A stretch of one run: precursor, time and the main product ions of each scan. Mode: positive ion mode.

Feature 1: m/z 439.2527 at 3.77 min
[
80.0542 | 4.5%
89.0598 | 24.2%
102.0686 | 4.6%
105.0325 | 4.5%
133.0851 | 29.1%
149.0631 | 7.0%
177.1124 | 8.9%
181.0547 | 3.8%
210.1125 | 8.8%
229.0732 | 4.2%
231.1008 | 11.2%
233.0793 | 100.0%
234.0836 | 5.0%
238.9986 | 4.1%
245.0686 | 5.8%
247.0873 | 5.4%
283.0282 | 6.6%
437.2496 | 26.7%
]

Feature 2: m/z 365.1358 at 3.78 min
[
105.0337 | 17.9%
123.0439 | 16.1%
149.0239 | 21.9%
149.0600 | 15.3%
203.1118 | 15.2%
224.1723 | 21.0%
232.0717 | 14.3%
247.0836 | 14.1%
249.1113 | 14.2%
251.1280 | 39.9%
285.0631 | 14.2%
291.1573 | 17.3%
305.1339 | 15.3%
307.1525 | 19.8%
318.2062 | 31.7%
349.1992 | 100.0%
363.1799 | 34.3%
365.1407 | 88.4%
]

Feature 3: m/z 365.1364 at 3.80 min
[
105.0687 | 11.9%
120.0825 | 11.0%
121.0636 | 12.6%
163.1078 | 13.5%
167.0709 | 18.4%
204.0770 | 13.2%
215.0224 | 11.2%
233.1169 | 12.4%
247.0863 | 12.2%
249.1472 | 11.7%
251.1254 | 100.0%
293.1385 | 22.9%
301.1001 | 12.0%
309.1714 | 12.9%
318.2069 | 17.3%
349.1970 | 63.9%
363.1772 | 39.9%
365.1398 | 98.6%
]

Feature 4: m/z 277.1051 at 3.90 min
[
91.0534 | 5.4%
105.0326 | 6.0%
105.0694 | 6.9%
107.0487 | 7.0%
107.0856 | 4.6%
108.0437 | 6.4%
119.0758 | 4.7%
120.0808 | 19.9%
124.0863 | 4.7%
158.0955 | 5.4%
178.0786 | 4.4%
179.0043 | 4.6%
193.1018 | 5.5%
211.0778 | 4.9%
214.1583 | 9.4%
232.1702 | 21.8%
233.1708 | 5.9%
277.1039 | 100.0%
]

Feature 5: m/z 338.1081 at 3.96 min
[
105.0348 | 38.2%
119.0873 | 38.5%
130.0658 | 46.2%
150.0920 | 40.6%
163.0759 | 40.6%
164.1071 | 43.8%
177.0855 | 32.3%
182.1148 | 33.0%
192.1379 | 35.8%
198.1856 | 58.7%
215.0226 | 73.6%
215.0800 | 58.7%
215.1298 | 54.5%
257.0520 | 31.6%
275.0578 | 100.0%
319.1875 | 43.4%
336.1973 | 42.4%
338.1117 | 95.8%
]

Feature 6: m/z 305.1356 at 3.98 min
[
81.0683 | 5.5%
91.0534 | 6.7%
105.0327 | 8.6%
120.0795 | 10.9%
121.0637 | 9.3%
131.0839 | 6.3%
135.1118 | 5.8%
147.0755 | 6.0%
171.0729 | 7.1%
215.0204 | 9.3%
223.0673 | 6.1%
241.0753 | 12.9%
259.0865 | 13.7%
277.0954 | 12.2%
303.1589 | 6.8%
305.1372 | 100.0%
]

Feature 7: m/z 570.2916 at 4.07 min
[
129.0690 | 2.8%
156.0813 | 100.0%
157.0846 | 10.9%
158.0961 | 4.0%
183.0921 | 15.0%
239.1195 | 7.1%
291.0917 | 5.5%
337.1028 | 3.3%
342.1818 | 19.6%
343.1869 | 3.6%
365.1361 | 3.5%
384.1921 | 38.8%
385.1947 | 8.7%
398.1256 | 3.4%
487.1665 | 2.9%
553.2670 | 3.2%
567.3317 | 3.4%
570.2919 | 9.1%
]

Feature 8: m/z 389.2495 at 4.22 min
[
99.0445 | 1.8%
105.0699 | 2.2%
109.0998 | 1.7%
114.0903 | 3.2%
135.1140 | 1.7%
147.1171 | 2.3%
149.0611 | 1.8%
155.1089 | 2.5%
217.0826 | 4.2%
230.1360 | 1.6%
235.0947 | 4.0%
239.1395 | 2.1%
247.0875 | 2.8%
255.0874 | 1.6%
387.1896 | 3.4%
387.2373 | 2.0%
387.2654 | 1.8%
389.2513 | 100.0%
]

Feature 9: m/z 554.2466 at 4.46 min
[
125.0970 | 2.5%
165.0911 | 2.6%
167.0703 | 3.8%
261.1136 | 3.9%
265.1380 | 2.5%
317.1393 | 3.6%
324.1542 | 2.5%
335.1821 | 2.6%
353.2065 | 2.6%
409.2210 | 2.7%
534.3046 | 2.4%
535.3226 | 2.7%
536.2360 | 7.6%
551.2338 | 3.6%
551.3202 | 19.7%
551.3765 | 5.9%
552.3288 | 7.8%
554.2457 | 100.0%
]

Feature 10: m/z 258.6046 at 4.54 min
[
77.0373 | 4.9%
95.0478 | 5.4%
105.0333 | 100.0%
106.0371 | 8.6%
131.0028 | 3.0%
133.0183 | 3.4%
160.9908 | 12.0%
163.0756 | 33.9%
164.0802 | 4.8%
179.0022 | 23.5%
193.0186 | 2.9%
197.0125 | 45.7%
198.0148 | 4.6%
211.0278 | 3.5%
215.0230 | 62.1%
216.0268 | 6.0%
229.0385 | 4.2%
233.0327 | 3.7%
]

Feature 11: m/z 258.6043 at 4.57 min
[
77.0388 | 2.5%
95.0493 | 5.8%
105.0337 | 100.0%
106.0373 | 6.2%
115.0071 | 2.9%
160.9918 | 6.0%
163.0755 | 28.3%
164.0791 | 6.8%
179.0020 | 17.1%
193.0175 | 2.4%
197.0128 | 20.3%
198.0174 | 3.4%
207.0548 | 2.2%
215.0228 | 34.4%
216.0290 | 4.4%
219.0166 | 2.2%
229.0422 | 3.1%
]

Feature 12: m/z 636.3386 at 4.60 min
[
136.0759 | 15.1%
144.0808 | 26.0%
156.0815 | 15.4%
183.0916 | 44.4%
213.1251 | 5.7%
261.1104 | 8.7%
295.1676 | 7.4%
307.1636 | 5.8%
313.1563 | 10.8%
316.1653 | 15.5%
330.1839 | 11.7%
342.1818 | 100.0%
343.1858 | 25.1%
397.6818 | 8.3%
399.0745 | 6.3%
633.3431 | 33.1%
634.3464 | 8.2%
636.3381 | 11.9%
]

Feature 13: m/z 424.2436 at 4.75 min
[
126.0539 | 4.7%
140.0698 | 8.6%
194.1184 | 100.0%
195.1213 | 15.3%
196.1337 | 32.4%
210.1863 | 9.8%
223.1469 | 8.7%
239.1395 | 25.1%
240.1391 | 4.5%
251.2143 | 21.7%
252.2104 | 4.3%
279.2072 | 59.4%
280.2112 | 14.1%
307.2029 | 64.9%
308.2086 | 11.1%
421.2606 | 8.2%
422.2924 | 8.5%
424.2425 | 4.5%
]

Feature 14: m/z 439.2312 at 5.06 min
[
95.0849 | 7.9%
149.0605 | 7.6%
180.1023 | 100.0%
181.1034 | 9.3%
182.1181 | 26.5%
194.1167 | 27.4%
196.1707 | 10.2%
197.1538 | 12.6%
209.1270 | 8.0%
237.1939 | 11.5%
265.1934 | 97.1%
266.1971 | 12.1%
293.1873 | 59.4%
294.1920 | 18.6%
436.2740 | 22.6%
437.2112 | 12.4%
437.2570 | 15.4%
439.2322 | 59.1%
]

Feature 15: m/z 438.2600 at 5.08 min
[
119.0853 | 3.5%
124.0861 | 6.2%
180.1032 | 100.0%
181.1054 | 11.8%
182.1182 | 35.9%
183.1185 | 6.6%
194.1178 | 27.9%
195.1202 | 3.5%
196.1711 | 8.9%
209.1298 | 4.3%
237.1959 | 21.7%
265.1914 | 86.1%
266.1953 | 16.9%
293.1866 | 52.2%
294.1920 | 6.4%
435.2722 | 60.7%
436.2225 | 6.6%
436.2744 | 28.5%
]

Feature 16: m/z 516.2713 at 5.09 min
[
109.1019 | 2.3%
117.0679 | 2.4%
121.0658 | 2.8%
143.0838 | 2.5%
149.0991 | 2.5%
188.1075 | 11.2%
197.1541 | 3.1%
216.1047 | 5.6%
244.0977 | 100.0%
245.0998 | 14.1%
246.1065 | 2.4%
261.1092 | 7.3%
261.1452 | 2.0%
329.1870 | 3.3%
337.2383 | 2.4%
357.1816 | 12.4%
358.1858 | 6.7%
513.2736 | 2.1%
]

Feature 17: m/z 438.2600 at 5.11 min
[
99.0441 | 3.9%
107.0841 | 4.4%
125.0957 | 4.2%
133.1012 | 6.1%
145.1019 | 6.3%
149.1307 | 4.6%
175.1141 | 4.4%
180.1024 | 21.3%
182.1182 | 12.0%
194.1188 | 16.1%
253.1967 | 4.1%
265.1916 | 24.0%
266.1955 | 4.8%
293.1875 | 8.8%
385.3140 | 6.9%
435.2739 | 100.0%
436.2756 | 26.3%
438.2557 | 4.4%
]

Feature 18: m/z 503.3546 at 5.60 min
[
81.0685 | 1.2%
89.0601 | 1.4%
105.0342 | 2.3%
109.0645 | 1.2%
135.0791 | 1.1%
163.0748 | 1.5%
165.0945 | 1.4%
194.1172 | 1.7%
233.0802 | 1.9%
293.2173 | 1.2%
299.1390 | 1.8%
319.1889 | 1.3%
345.2050 | 1.4%
417.1576 | 1.8%
485.3224 | 1.7%
501.2861 | 4.6%
501.3365 | 10.4%
503.3553 | 100.0%
]

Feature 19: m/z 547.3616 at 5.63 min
[
97.0989 | 14.3%
125.0958 | 60.1%
143.1080 | 16.1%
171.1020 | 18.4%
189.1130 | 34.7%
217.1440 | 29.0%
227.1327 | 24.2%
233.0798 | 17.6%
245.1404 | 22.3%
293.2131 | 11.1%
335.2203 | 20.2%
337.1064 | 100.0%
359.2438 | 16.6%
360.2538 | 10.7%
369.2281 | 17.7%
387.2391 | 44.4%
388.2403 | 14.1%
545.3490 | 43.4%
]

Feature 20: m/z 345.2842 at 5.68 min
[
85.0278 | 100.0%
86.0309 | 5.6%
95.0847 | 2.2%
105.0330 | 3.1%
144.1023 | 16.6%
163.0759 | 2.6%
183.1752 | 8.1%
285.2075 | 17.8%
286.2112 | 3.3%
345.2843 | 11.3%
]

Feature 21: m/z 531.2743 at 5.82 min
[
91.0531 | 2.9%
107.0847 | 2.6%
111.0428 | 2.1%
118.0864 | 6.0%
119.0853 | 100.0%
120.0889 | 10.7%
133.0645 | 13.7%
135.0813 | 8.9%
227.1287 | 2.1%
263.1297 | 9.7%
264.1299 | 2.0%
529.3163 | 4.0%
]

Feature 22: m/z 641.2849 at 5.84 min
[
151.0744 | 7.9%
227.1288 | 68.6%
245.0712 | 9.5%
263.0806 | 26.7%
277.1401 | 17.1%
301.0990 | 12.6%
324.1437 | 18.3%
335.2248 | 13.7%
337.1051 | 35.0%
337.2336 | 10.1%
338.1116 | 8.3%
415.1630 | 14.0%
453.1812 | 75.8%
454.1804 | 20.7%
471.1907 | 37.0%
472.1959 | 7.8%
639.3546 | 12.3%
641.2864 | 100.0%
]

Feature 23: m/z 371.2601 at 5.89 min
[
85.0308 | 4.8%
123.1171 | 4.7%
133.1016 | 4.2%
149.0585 | 6.0%
151.1124 | 5.0%
163.0770 | 4.6%
165.1294 | 6.6%
173.1371 | 4.4%
185.1282 | 4.4%
207.0526 | 4.3%
221.0767 | 4.6%
268.2648 | 13.0%
271.2094 | 4.9%
353.1998 | 6.2%
355.2139 | 5.5%
369.1980 | 8.3%
369.2589 | 12.3%
371.2641 | 100.0%
]

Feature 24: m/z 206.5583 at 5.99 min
[
56.9658 | 2.9%
77.0375 | 17.9%
95.0479 | 27.0%
105.0342 | 100.0%
106.0390 | 7.3%
117.0026 | 4.4%
150.9847 | 19.2%
160.9913 | 14.4%
168.9953 | 8.4%
179.0031 | 34.0%
197.0138 | 67.0%
198.0162 | 3.1%
]

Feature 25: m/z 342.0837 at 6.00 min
[
77.0373 | 4.5%
95.0484 | 7.4%
105.0334 | 100.0%
106.0377 | 6.9%
149.0600 | 64.0%
150.0638 | 7.0%
150.9848 | 19.0%
163.0757 | 8.1%
168.9961 | 8.2%
177.0011 | 5.7%
194.9771 | 4.1%
195.0121 | 11.6%
212.9854 | 18.1%
230.9961 | 7.1%
239.0015 | 21.4%
257.0119 | 3.6%
265.0145 | 5.5%
283.0277 | 23.3%
]

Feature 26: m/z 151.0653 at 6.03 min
[
77.0381 | 25.9%
78.0414 | 2.7%
95.0488 | 31.9%
96.0521 | 3.6%
105.0350 | 100.0%
106.0379 | 16.3%
149.0603 | 16.8%
]

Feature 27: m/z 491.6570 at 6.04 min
[
105.0335 | 39.7%
106.0366 | 2.9%
149.0604 | 61.0%
150.0636 | 6.1%
179.0025 | 3.6%
184.0742 | 3.0%
197.0135 | 7.0%
215.0238 | 10.3%
267.0553 | 6.3%
273.0783 | 2.6%
285.0655 | 8.8%
334.0979 | 100.0%
335.1008 | 11.3%
345.0656 | 3.4%
371.0817 | 12.7%
389.0918 | 9.1%
475.1073 | 29.3%
476.1106 | 8.8%
]

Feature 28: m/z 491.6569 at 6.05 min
[
105.0334 | 41.2%
106.0367 | 3.5%
149.0604 | 65.0%
150.0636 | 6.5%
179.0023 | 4.0%
197.0131 | 7.5%
215.0238 | 11.0%
267.0549 | 5.9%
273.0790 | 2.7%
285.0654 | 9.1%
334.0978 | 100.0%
335.1008 | 12.0%
345.0651 | 3.5%
371.0817 | 13.1%
372.0855 | 2.5%
389.0912 | 9.4%
475.1074 | 29.3%
476.1111 | 9.1%
]

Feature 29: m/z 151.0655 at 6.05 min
[
77.0380 | 24.9%
78.0407 | 2.6%
95.0488 | 31.7%
96.0524 | 4.0%
105.0352 | 100.0%
106.0385 | 14.0%
149.0603 | 16.1%
]

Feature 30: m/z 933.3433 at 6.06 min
[
451.0373 | 2.3%
469.0485 | 8.6%
619.2253 | 100.0%
620.2283 | 34.4%
621.2269 | 10.4%
622.2282 | 2.4%
637.2353 | 10.7%
638.2404 | 3.5%
669.3321 | 2.8%
]

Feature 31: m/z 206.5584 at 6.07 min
[
77.0382 | 19.9%
79.0556 | 4.4%
95.0484 | 25.3%
105.0348 | 100.0%
106.0391 | 7.1%
117.0010 | 9.0%
150.9837 | 19.0%
160.9912 | 14.2%
168.9953 | 8.8%
179.0029 | 59.2%
184.0055 | 5.0%
197.0134 | 75.0%
198.0154 | 4.7%
202.0135 | 5.1%
]

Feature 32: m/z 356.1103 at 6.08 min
[
95.0494 | 2.5%
105.0333 | 42.2%
106.0367 | 3.5%
149.0602 | 100.0%
150.0634 | 4.1%
160.9911 | 3.2%
163.0287 | 2.6%
179.0026 | 5.6%
197.0141 | 7.1%
209.1559 | 3.0%
215.0242 | 11.7%
267.0568 | 3.8%
285.0657 | 4.8%
291.2336 | 3.0%
311.0816 | 5.4%
]

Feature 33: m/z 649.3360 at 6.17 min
[
335.2207 | 35.8%
336.2237 | 7.3%
337.1058 | 100.0%
338.1092 | 15.3%
]

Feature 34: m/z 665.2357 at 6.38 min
[
337.1060 | 77.8%
337.2355 | 2.3%
338.1078 | 15.0%
339.1099 | 2.2%
351.1216 | 100.0%
352.1237 | 20.5%
353.1252 | 2.8%
371.2113 | 4.0%
461.1919 | 2.1%
625.3456 | 2.1%
663.4235 | 2.6%
]

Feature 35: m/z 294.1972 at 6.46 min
[
79.0531 | 6.4%
81.0696 | 11.5%
93.0202 | 4.7%
95.0491 | 4.5%
95.0858 | 4.9%
109.1019 | 4.9%
112.0281 | 16.5%
112.9919 | 5.5%
131.0016 | 47.4%
149.0130 | 55.5%
151.1130 | 5.7%
167.0246 | 25.0%
179.1437 | 8.2%
223.0509 | 14.7%
239.1315 | 9.8%
257.1447 | 16.1%
275.1544 | 100.0%
276.1562 | 9.0%
]

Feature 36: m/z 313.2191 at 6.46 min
[
81.0688 | 6.3%
93.0695 | 3.0%
95.0840 | 2.6%
105.0329 | 34.2%
131.0023 | 7.3%
133.0999 | 2.7%
149.0120 | 5.6%
149.0604 | 100.0%
150.0638 | 7.5%
159.1185 | 3.0%
167.0228 | 4.2%
215.0237 | 3.0%
223.0504 | 2.8%
257.1440 | 2.9%
275.1557 | 13.5%
293.1633 | 3.4%
295.2072 | 3.2%
313.2206 | 19.2%
]

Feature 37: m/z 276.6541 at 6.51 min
[
104.1073 | 78.2%
112.9897 | 23.9%
125.0004 | 20.0%
131.0020 | 37.2%
136.9337 | 31.2%
149.0128 | 21.4%
154.9426 | 14.6%
172.9569 | 15.8%
180.9605 | 22.3%
184.0749 | 100.0%
185.0764 | 17.2%
190.9655 | 21.1%
198.9689 | 43.3%
210.9660 | 13.8%
216.9803 | 43.4%
228.9802 | 30.0%
246.9910 | 13.8%
256.0023 | 24.0%
]

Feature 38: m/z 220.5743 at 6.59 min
[
56.9658 | 6.7%
77.0368 | 10.0%
95.0498 | 24.8%
105.0348 | 88.4%
106.0376 | 9.0%
117.0011 | 6.8%
149.0152 | 5.4%
150.9852 | 44.9%
160.9910 | 27.1%
168.9969 | 19.4%
179.0017 | 37.3%
197.0137 | 62.7%
198.0175 | 7.1%
209.0282 | 4.3%
215.0236 | 100.0%
216.0267 | 10.3%
]

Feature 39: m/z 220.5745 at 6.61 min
[
77.0368 | 11.4%
95.0488 | 26.7%
105.0336 | 94.2%
106.0383 | 12.5%
132.9723 | 4.4%
150.9844 | 30.3%
160.9917 | 13.9%
168.9963 | 17.2%
179.0024 | 38.3%
184.0046 | 6.3%
197.0135 | 71.4%
198.0182 | 4.0%
215.0241 | 100.0%
216.0297 | 7.7%
217.0715 | 4.0%
]

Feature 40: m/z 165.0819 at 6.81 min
[
77.0382 | 20.7%
78.0413 | 2.5%
95.0491 | 27.8%
96.0527 | 2.9%
105.0350 | 100.0%
106.0382 | 13.0%
]

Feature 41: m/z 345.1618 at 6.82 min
[
105.0335 | 100.0%
106.0370 | 8.8%
163.0765 | 97.2%
164.0798 | 11.5%
]

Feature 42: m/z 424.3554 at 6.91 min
[
69.0700 | 3.1%
81.0721 | 4.2%
83.0871 | 5.0%
85.0306 | 100.0%
86.0333 | 5.6%
95.0876 | 6.1%
107.0892 | 3.5%
109.1044 | 4.5%
123.1199 | 3.5%
133.1040 | 5.1%
135.1199 | 3.2%
144.1065 | 21.6%
147.1214 | 3.2%
263.2441 | 4.8%
319.2061 | 3.8%
337.2164 | 16.0%
355.2281 | 6.6%
424.3557 | 97.5%
]

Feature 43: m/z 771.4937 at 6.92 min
[
89.0618 | 8.7%
121.0685 | 3.7%
124.0851 | 3.4%
133.0900 | 17.3%
144.0822 | 6.1%
165.0969 | 3.2%
166.0964 | 5.2%
177.1180 | 9.7%
188.1108 | 3.6%
221.1466 | 2.8%
247.2144 | 9.8%
291.2419 | 7.9%
407.2163 | 3.2%
451.2444 | 4.6%
768.4756 | 6.7%
768.9844 | 8.2%
769.5021 | 4.9%
771.4860 | 100.0%
]

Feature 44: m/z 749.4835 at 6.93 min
[
89.0619 | 42.7%
121.0686 | 20.5%
124.0846 | 16.8%
133.0902 | 100.0%
144.0821 | 23.9%
165.0963 | 21.0%
166.0964 | 27.2%
177.1185 | 51.0%
188.1099 | 15.9%
221.1455 | 17.2%
247.2137 | 57.1%
291.2416 | 54.3%
407.2158 | 19.4%
451.2446 | 22.3%
495.2706 | 15.1%
746.4622 | 42.4%
746.9705 | 47.7%
747.4769 | 21.6%
]

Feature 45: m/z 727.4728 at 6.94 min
[
89.0622 | 50.8%
102.0711 | 16.1%
121.0688 | 23.8%
124.0850 | 17.9%
133.0907 | 100.0%
144.0821 | 21.5%
147.0859 | 13.4%
165.0971 | 19.6%
166.0971 | 22.1%
177.1188 | 52.4%
247.2149 | 55.1%
291.2418 | 45.7%
407.2178 | 17.5%
451.2455 | 19.9%
495.2730 | 15.2%
724.4515 | 45.1%
724.9550 | 40.8%
725.4589 | 19.6%
]

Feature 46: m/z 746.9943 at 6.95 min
[
87.0464 | 12.6%
89.0624 | 51.6%
121.0697 | 22.8%
124.0852 | 12.6%
133.0906 | 100.0%
144.0821 | 21.9%
147.0861 | 13.1%
165.0968 | 20.8%
166.0969 | 23.6%
177.1186 | 51.2%
188.1104 | 16.4%
221.1467 | 15.6%
247.2153 | 60.9%
248.2182 | 12.3%
291.2425 | 48.4%
407.2175 | 15.4%
451.2457 | 17.9%
495.2716 | 13.5%
]

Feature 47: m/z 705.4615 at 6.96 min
[
89.0621 | 53.8%
121.0688 | 32.4%
124.0853 | 19.3%
133.0905 | 100.0%
144.0820 | 21.1%
147.0859 | 15.3%
165.0971 | 19.6%
166.0968 | 19.5%
177.1188 | 53.8%
247.2150 | 58.9%
291.2426 | 45.3%
365.1485 | 58.5%
407.2183 | 17.4%
451.2464 | 20.6%
495.2730 | 15.2%
702.4369 | 62.5%
702.9398 | 47.5%
703.4438 | 24.2%
]

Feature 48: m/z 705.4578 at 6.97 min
[
89.0627 | 7.7%
121.0694 | 4.4%
124.0859 | 2.3%
133.0914 | 12.5%
144.0833 | 3.1%
165.0979 | 2.6%
166.0978 | 2.7%
177.1198 | 5.5%
247.2167 | 8.1%
291.2448 | 5.2%
365.1502 | 6.2%
407.2192 | 2.6%
451.2492 | 3.0%
495.2762 | 2.1%
702.4410 | 8.2%
702.9435 | 7.3%
703.4459 | 3.5%
705.4506 | 100.0%
]

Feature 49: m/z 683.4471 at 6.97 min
[
89.0625 | 52.9%
102.0710 | 14.5%
121.0697 | 32.9%
124.0854 | 17.2%
133.0913 | 100.0%
144.0837 | 22.5%
147.0862 | 15.7%
165.0982 | 18.7%
166.0976 | 19.9%
177.1195 | 45.8%
247.2156 | 62.7%
291.2438 | 43.2%
407.2202 | 18.2%
451.2468 | 19.4%
495.2755 | 13.8%
680.4270 | 80.1%
680.9287 | 62.2%
681.4328 | 32.0%
]

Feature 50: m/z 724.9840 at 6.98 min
[
87.0474 | 11.9%
89.0626 | 58.1%
121.0691 | 19.9%
124.0852 | 13.1%
133.0913 | 100.0%
144.0832 | 29.1%
147.0867 | 13.3%
165.0978 | 19.7%
166.0976 | 23.8%
177.1205 | 53.3%
188.1115 | 17.7%
247.2165 | 67.3%
291.2443 | 50.9%
407.2208 | 18.8%
451.2473 | 20.5%
495.2750 | 11.4%
721.4979 | 21.9%
722.5025 | 15.9%
]

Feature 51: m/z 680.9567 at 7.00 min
[
89.0626 | 45.0%
121.0694 | 19.8%
133.0915 | 71.1%
144.0835 | 24.5%
147.0865 | 12.2%
165.0976 | 13.6%
166.0984 | 14.7%
177.1198 | 37.8%
221.1471 | 11.2%
247.2165 | 45.2%
291.2432 | 29.4%
337.1188 | 40.3%
365.1511 | 100.0%
366.1544 | 25.7%
407.2207 | 15.8%
451.2486 | 15.9%
677.4725 | 27.8%
678.4772 | 16.5%
]

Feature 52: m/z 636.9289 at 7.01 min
[
89.0628 | 61.8%
121.0695 | 41.3%
133.0912 | 100.0%
144.0838 | 28.5%
147.0868 | 19.8%
165.0982 | 26.1%
166.0980 | 22.7%
177.1205 | 51.3%
188.1119 | 16.0%
221.1484 | 14.1%
247.2165 | 77.3%
291.2444 | 47.3%
337.1189 | 25.1%
407.2199 | 28.3%
451.2487 | 30.1%
495.2758 | 15.6%
633.4452 | 36.9%
634.4484 | 26.6%
]

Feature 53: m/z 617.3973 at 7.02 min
[
89.0625 | 6.4%
121.0687 | 5.0%
133.0910 | 10.0%
144.0831 | 2.6%
165.0980 | 2.5%
177.1198 | 4.5%
247.2158 | 7.1%
291.2438 | 3.4%
319.2378 | 10.2%
407.2203 | 2.6%
451.2492 | 3.0%
478.0054 | 2.9%
540.0267 | 7.7%
558.0370 | 3.1%
614.3834 | 15.3%
614.8856 | 9.6%
615.3896 | 4.8%
617.3932 | 100.0%
]

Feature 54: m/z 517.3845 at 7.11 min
[
89.0624 | 1.1%
121.0679 | 0.8%
133.0891 | 1.5%
177.1185 | 1.2%
451.2470 | 0.5%
515.3377 | 2.1%
517.3865 | 100.0%
]

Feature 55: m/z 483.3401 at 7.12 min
[
85.1025 | 2.1%
89.0610 | 6.5%
95.0887 | 3.0%
98.9864 | 2.1%
121.0687 | 2.1%
123.1209 | 2.6%
133.0907 | 4.9%
155.0166 | 4.7%
177.1187 | 3.3%
310.3211 | 23.5%
311.3218 | 3.9%
341.3156 | 100.0%
342.3186 | 26.2%
343.3275 | 2.2%
481.3404 | 3.0%
]

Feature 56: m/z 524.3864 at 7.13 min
[
86.0985 | 4.2%
104.1097 | 24.0%
125.0034 | 5.7%
184.0794 | 100.0%
185.0827 | 6.0%
258.1176 | 2.9%
341.3159 | 4.1%
506.3758 | 4.3%
524.3863 | 22.0%
]

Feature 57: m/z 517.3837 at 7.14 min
[
71.0874 | 0.6%
85.1031 | 0.9%
89.0619 | 3.0%
133.0911 | 2.9%
166.0952 | 1.0%
177.1183 | 1.7%
184.0802 | 1.5%
221.1457 | 0.7%
277.1031 | 0.9%
449.1832 | 0.6%
515.3297 | 2.2%
517.3867 | 100.0%
]

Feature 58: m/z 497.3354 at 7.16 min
[
71.0876 | 1.9%
85.1035 | 2.7%
89.0617 | 8.9%
104.1089 | 2.2%
109.1038 | 1.7%
133.0901 | 8.1%
177.1176 | 4.3%
184.0807 | 6.0%
207.0600 | 1.9%
241.2247 | 10.0%
242.2284 | 2.4%
251.0898 | 2.1%
451.2231 | 1.7%
494.3259 | 19.5%
494.8269 | 16.5%
495.3288 | 7.8%
495.8347 | 2.3%
497.3352 | 100.0%
]

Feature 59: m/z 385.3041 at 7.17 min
[
89.0610 | 0.9%
181.0450 | 1.0%
205.0996 | 0.9%
207.0621 | 2.3%
233.0782 | 2.0%
251.0886 | 4.4%
277.1060 | 2.5%
321.1311 | 1.1%
362.2415 | 1.8%
383.2569 | 1.4%
385.3045 | 100.0%
]

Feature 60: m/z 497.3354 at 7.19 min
[
85.1034 | 2.5%
87.0470 | 1.7%
89.0621 | 6.7%
133.0903 | 8.3%
144.0813 | 2.3%
177.1174 | 4.2%
184.0780 | 5.7%
207.0579 | 1.5%
241.2238 | 6.7%
251.0856 | 1.5%
277.1079 | 2.4%
319.1488 | 1.4%
333.1985 | 1.7%
494.3244 | 25.1%
494.8255 | 19.9%
495.3276 | 4.7%
495.8302 | 2.4%
497.3353 | 100.0%
]

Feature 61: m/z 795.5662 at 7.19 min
[
133.0892 | 1.4%
177.1181 | 0.7%
792.6126 | 0.7%
793.5490 | 4.3%
795.5661 | 100.0%
]

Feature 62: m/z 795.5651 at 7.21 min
[
89.0614 | 0.5%
133.0896 | 1.0%
177.1174 | 0.6%
792.6138 | 0.6%
793.5496 | 1.7%
795.5650 | 100.0%
]

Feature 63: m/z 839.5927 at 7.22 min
[
89.0615 | 0.8%
133.0896 | 1.7%
177.1176 | 0.8%
835.6465 | 0.7%
836.6415 | 0.8%
837.5779 | 1.1%
839.5926 | 100.0%
]

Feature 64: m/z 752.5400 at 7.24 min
[
749.5201 | 2.0%
752.5399 | 100.0%
]

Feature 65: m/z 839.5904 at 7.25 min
[
89.0610 | 0.7%
133.0894 | 1.4%
177.1175 | 0.8%
835.6425 | 0.6%
836.6421 | 0.6%
839.5912 | 100.0%
]

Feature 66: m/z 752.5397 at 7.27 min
[
751.5362 | 100.0%
752.5396 | 38.2%
]

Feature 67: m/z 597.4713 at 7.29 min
[
71.0875 | 9.0%
85.1026 | 12.5%
87.0454 | 4.2%
89.0616 | 66.1%
90.0653 | 3.9%
99.1182 | 4.3%
117.0941 | 7.1%
127.1523 | 5.6%
133.0892 | 100.0%
134.0930 | 7.0%
177.1167 | 42.5%
178.1219 | 4.8%
221.1443 | 5.4%
341.3120 | 7.0%
362.2418 | 6.7%
371.2401 | 4.2%
415.2645 | 5.0%
595.4012 | 7.6%
]

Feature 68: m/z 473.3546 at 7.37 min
[
89.0615 | 3.3%
133.0898 | 2.2%
177.1175 | 1.1%
233.0710 | 0.5%
251.0861 | 0.9%
277.1037 | 0.8%
450.2990 | 1.1%
473.3568 | 100.0%
]

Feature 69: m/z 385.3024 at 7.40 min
[
89.0605 | 0.8%
161.0697 | 1.2%
163.0326 | 1.3%
181.0432 | 1.1%
183.0841 | 1.6%
189.0484 | 1.3%
205.0972 | 0.8%
207.0612 | 2.9%
233.0750 | 2.6%
251.0846 | 4.7%
271.1402 | 0.8%
277.1027 | 4.4%
293.1510 | 1.0%
303.1178 | 0.9%
321.1311 | 1.5%
362.2451 | 1.9%
362.7433 | 1.6%
385.3028 | 100.0%
]

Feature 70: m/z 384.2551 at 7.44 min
[
161.0682 | 3.7%
163.0329 | 5.6%
181.0427 | 2.7%
183.0820 | 3.5%
189.0508 | 4.2%
196.0910 | 2.7%
207.0600 | 11.7%
225.0724 | 3.3%
233.0739 | 10.3%
251.0865 | 16.2%
271.1391 | 2.7%
277.1022 | 15.5%
293.1537 | 4.0%
321.1315 | 5.9%
362.2422 | 12.2%
362.7421 | 5.4%
365.1605 | 4.1%
384.2557 | 100.0%
]

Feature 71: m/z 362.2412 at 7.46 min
[
89.0264 | 4.4%
161.0694 | 4.1%
163.0311 | 4.8%
181.0446 | 5.0%
183.0837 | 5.9%
189.0505 | 5.9%
205.0970 | 6.8%
207.0599 | 13.9%
225.0690 | 4.9%
233.0762 | 14.2%
249.1251 | 4.5%
251.0872 | 28.8%
271.1386 | 7.2%
277.1028 | 21.0%
321.1285 | 7.5%
340.2271 | 15.0%
340.7310 | 5.0%
362.2428 | 100.0%
]

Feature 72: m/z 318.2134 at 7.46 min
[
89.0243 | 7.2%
105.0366 | 9.1%
149.0645 | 17.4%
150.0665 | 14.9%
161.0689 | 13.9%
163.0323 | 17.6%
181.0438 | 12.1%
183.0831 | 13.5%
189.0481 | 11.6%
205.0954 | 11.4%
207.0603 | 31.7%
225.0700 | 8.1%
227.1086 | 9.9%
233.0766 | 25.3%
251.0881 | 36.1%
277.1040 | 25.0%
296.2023 | 11.6%
318.2148 | 100.0%
]

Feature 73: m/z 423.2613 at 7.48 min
[
134.9877 | 11.2%
152.9991 | 44.9%
162.9838 | 34.2%
180.9948 | 100.0%
181.9978 | 4.1%
199.0059 | 15.9%
237.0589 | 4.9%
]

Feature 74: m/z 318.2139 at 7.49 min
[
105.0358 | 8.9%
145.0204 | 6.7%
149.0632 | 28.4%
150.0680 | 17.4%
161.0688 | 13.9%
163.0327 | 18.1%
181.0419 | 12.7%
183.0836 | 13.5%
189.0472 | 7.0%
205.0972 | 15.6%
207.0605 | 32.0%
225.0701 | 9.3%
227.1090 | 12.8%
233.0768 | 29.3%
251.0874 | 45.0%
277.1039 | 25.3%
296.2018 | 10.9%
318.2148 | 100.0%
]

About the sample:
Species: Homo sapiens
Mass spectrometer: maXis
Preparation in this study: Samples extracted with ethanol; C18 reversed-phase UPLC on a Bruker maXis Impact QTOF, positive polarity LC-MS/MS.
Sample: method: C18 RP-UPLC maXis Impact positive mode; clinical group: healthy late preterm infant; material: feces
